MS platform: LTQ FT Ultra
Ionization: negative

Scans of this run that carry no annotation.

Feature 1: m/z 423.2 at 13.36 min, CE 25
(379.0 100)

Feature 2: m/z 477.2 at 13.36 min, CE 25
(433.1 100)

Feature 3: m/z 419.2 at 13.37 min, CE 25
(375.1 100)

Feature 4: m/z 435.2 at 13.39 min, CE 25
(391.1 100)

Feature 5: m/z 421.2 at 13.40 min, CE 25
(377.1 100)

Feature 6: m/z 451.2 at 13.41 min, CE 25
(407.2 100)

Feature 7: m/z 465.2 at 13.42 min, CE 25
(421.2 100)

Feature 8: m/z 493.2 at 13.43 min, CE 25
(449.1 100)

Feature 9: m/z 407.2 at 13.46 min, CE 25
(363.2 100)

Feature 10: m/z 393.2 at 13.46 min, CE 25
(349.1 100)

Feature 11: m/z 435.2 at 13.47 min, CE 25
(393.1 100)

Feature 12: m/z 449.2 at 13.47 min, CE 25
(405.1 100)
